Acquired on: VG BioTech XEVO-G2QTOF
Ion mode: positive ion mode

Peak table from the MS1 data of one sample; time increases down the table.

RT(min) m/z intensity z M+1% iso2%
6.62 433.235 5.1e2 - - -
6.63 451.247 1.7e3 - - -
6.63 259.204 8.7e2 1 27 -
6.63 469.257 1.1e3 1 23 -
6.64 259.208 9.7e2 - - -
6.64 452.250 5.6e2 - - -
6.65 269.229 5.7e2 - - -
6.65 533.219 5.5e2 1 51 -
6.65 283.168 9.5e2 - - -
6.65 609.273 8.0e2 1 30 -
6.66 471.273 5.1e2 - - -
6.66 267.175 6.5e2 - - -
6.66 551.225 7.2e2 1 44 17
6.67 533.221 7.5e2 1 33 -
6.67 593.295 6.1e2 - - -
6.67 161.132 5.3e2 - - -
6.67 235.205 9.4e2 - - -
6.67 121.101 5.6e2 - - -
6.68 287.237 1.5e3 - - -
6.68 269.226 1.4e3 1 20 -
6.68 435.256 6.6e2 - - -
6.69 469.249 6.1e2 - - -
6.69 170.090 5.7e2 - - -
6.70 504.296 1.2e3 1 31 -
6.70 265.159 9.6e2 - - -
6.70 752.383 1.0e3 1 12 -
6.70 819.422 6.3e2 - - -
6.70 451.248 6.1e2 - - -
6.70 609.273 5.7e2 - - -
6.70 364.151 5.1e2 - - -
6.70 776.843 5.9e2 - - -
6.70 387.267 1.1e3 - - -
6.70 127.038 7.1e2 - - -
6.71 487.270 1.7e3 - - -
6.71 283.171 6.9e2 - - -
6.71 251.182 7.4e2 - - -
6.71 290.088 7.3e2 - - -
6.71 469.259 6.2e2 - - -
6.71 795.438 1.2e3 - - -
6.71 483.310 9.3e2 - - -
6.71 231.050 6.9e2 - - -
6.71 283.169 5.2e2 - - -
6.71 442.304 1.3e3 - - -
6.71 777.839 1.1e3 2 70 -
6.71 692.365 8.2e2 - - -
6.71 488.273 5.2e2 - - -
6.71 819.432 7.1e2 1 47 -
6.71 364.155 5.3e2 2 34 -
6.72 671.342 1.5e3 1 39 -
6.72 692.377 5.7e2 - - -
6.72 269.223 5.5e2 - - -
6.72 256.214 1.0e3 - - -
6.72 483.313 8.9e2 1 44 -
6.72 778.836 6.5e2 2 52 -
6.72 776.333 9.6e2 - - -
6.72 123.080 6.0e2 - - -
6.73 777.337 1.8e3 - - -
6.73 768.412 1.1e3 1 21 -
6.73 789.334 7.2e2 - - -
6.73 125.096 6.8e2 - - -
6.73 501.323 6.2e2 - - -
6.73 394.149 5.4e2 - - -
6.73 788.339 1.4e3 - - -
6.73 778.844 5.8e2 - - -
6.73 671.344 9.1e2 - - -
6.74 767.417 1.5e3 1 37 -
6.74 794.425 9.5e2 - - -
6.75 768.403 5.2e2 - - -
6.75 450.231 7.5e2 - - -
6.78 541.227 5.7e2 - - -
6.78 485.254 1.2e3 - - -
6.78 433.232 7.1e2 - - -
6.79 283.169 1.7e3 - - -
6.79 525.213 1.1e3 - - -
6.79 435.248 7.9e2 - - -
6.79 407.292 5.9e2 - - -
6.80 265.159 1.5e3 - - -
6.80 470.263 7.8e2 - - -
6.80 599.324 6.5e2 1 36 -
6.81 435.262 7.3e2 - - -
6.81 502.278 7.6e2 1 39 -
6.81 419.262 6.6e2 - - -
6.81 406.291 5.2e2 - - -
6.81 532.322 5.1e2 - - -
6.82 470.259 6.6e2 - - -
6.82 490.312 6.2e2 - - -
6.82 217.194 5.2e2 - - -
6.82 419.259 7.0e2 1 23 -
6.82 295.202 5.1e2 - - -
6.83 454.266 9.3e2 - - -
6.83 419.250 6.4e2 - - -
6.83 415.226 5.1e2 - - -
6.83 749.368 5.5e2 - - -
6.83 269.190 1.8e3 - - -
6.83 488.301 9.4e2 - - -
6.83 112.017 8.9e2 - - -
6.83 268.176 7.3e2 - - -
6.83 490.317 7.3e2 - - -
6.84 435.248 1.0e3 - - -
6.84 470.268 5.4e2 - - -
6.84 158.961 7.5e2 - - -
6.85 455.277 1.1e3 1 28 -
6.85 467.245 7.4e2 - - -
6.86 471.269 1.0e3 - - -
6.86 768.417 6.2e2 - - -
6.87 171.101 5.2e2 - - -
6.87 407.293 1.4e3 1 37 -
6.87 506.220 5.3e2 - - -
6.87 692.376 1.1e3 1 27 -
6.87 758.370 7.1e2 - - -
6.87 759.878 5.6e2 - - -
6.87 1013.516 6.2e2 - - -
6.87 752.392 1.4e3 - - -
6.87 171.079 7.8e2 - - -
6.88 304.119 1.2e3 2 36 -
6.88 955.498 1.1e3 - - -
6.88 284.108 9.6e2 - - -
6.88 977.547 7.2e2 - - -
6.88 497.220 5.1e2 - - -
6.88 1238.656 1.2e3 1 44 19
6.88 505.305 9.2e2 - - -
6.88 255.214 6.2e2 - - -
6.88 407.291 9.6e2 - - -
6.88 283.625 7.0e2 - - -
6.88 285.177 5.8e2 - - -
6.88 405.281 5.6e2 - - -
6.88 673.356 5.6e2 - - -
6.88 526.228 1.1e3 - - -
6.88 515.726 7.9e2 - - -
6.88 514.234 6.7e2 2 56 -
6.88 1003.484 5.4e2 - - -
6.88 415.226 1.8e3 - - -
6.88 407.299 9.5e2 1 39 -
6.88 996.525 7.7e2 - - -
6.88 274.619 7.7e2 - - -
6.88 498.255 6.0e2 2 61 -
6.89 530.312 8.9e2 - - -
6.89 255.209 5.8e2 - - -
6.89 304.113 5.3e2 - - -
6.89 1237.648 1.4e3 1 53 -
6.89 1018.588 1.4e3 - - -
6.89 757.859 8.3e2 - - -
6.89 281.154 7.6e2 - - -
6.89 985.514 5.4e2 - - -
6.89 1001.992 1.6e3 - - -
6.89 416.229 6.3e2 - - -
6.89 759.860 1.0e3 2 51 -
6.89 173.096 1.0e3 - - -
6.89 304.624 5.3e2 - - -
6.89 1019.586 1.0e3 - - -
6.89 749.375 9.2e2 - - -
6.89 751.410 8.9e2 - - -
6.89 757.358 8.3e2 - - -
6.90 1001.492 1.7e3 - - -
6.90 247.149 8.3e2 - - -
6.90 1000.491 7.3e2 - - -
6.90 758.862 1.7e3 - - -
6.90 1001.477 1.2e3 - - -
6.90 957.530 9.0e2 - - -
6.90 171.092 6.7e2 - - -
6.90 435.246 6.6e2 - - -
6.90 996.508 6.5e2 1 40 -
6.90 1459.796 5.5e2 1 112 48
6.90 992.506 5.5e2 - - -
6.90 527.224 5.5e2 - - -
6.90 515.230 1.8e3 - - -
6.90 415.230 1.7e3 - - -
6.90 284.604 1.2e3 - - -
6.90 757.367 9.6e2 2 82 -
6.90 281.157 5.6e2 - - -
6.90 397.217 5.6e2 - - -
6.90 977.557 7.8e2 - - -
6.90 497.215 6.7e2 2 68 -
6.90 1002.993 1.4e3 2 60 -
6.90 1000.991 6.8e2 - - -
6.90 151.075 6.3e2 - - -
6.90 509.249 5.1e2 - - -
6.90 956.507 9.3e2 - - -
6.90 266.631 9.3e2 2 43 -
6.90 749.874 6.5e2 2 70 -
6.91 995.514 1.3e3 - - -
6.91 1002.510 9.5e2 - - -
6.91 691.357 7.6e2 - - -
6.91 506.745 5.4e2 - - -
6.91 107.085 5.2e2 - - -
6.91 181.122 1.2e3 - - -
6.91 1001.514 8.5e2 - - -
6.91 505.298 1.2e3 - - -
6.91 247.148 6.9e2 - - -
6.91 514.230 6.6e2 2 54 -
6.91 956.533 1.2e3 - - -
6.91 304.120 1.3e3 2 45 -
6.91 506.241 1.1e3 - - -
6.91 515.731 1.0e3 2 80 -
6.91 759.871 7.1e2 - - -
6.92 282.606 9.8e2 - - -
6.92 526.225 9.5e2 - - -
6.92 305.118 6.5e2 - - -
6.93 284.109 7.4e2 - - -
6.93 516.234 6.3e2 - - -
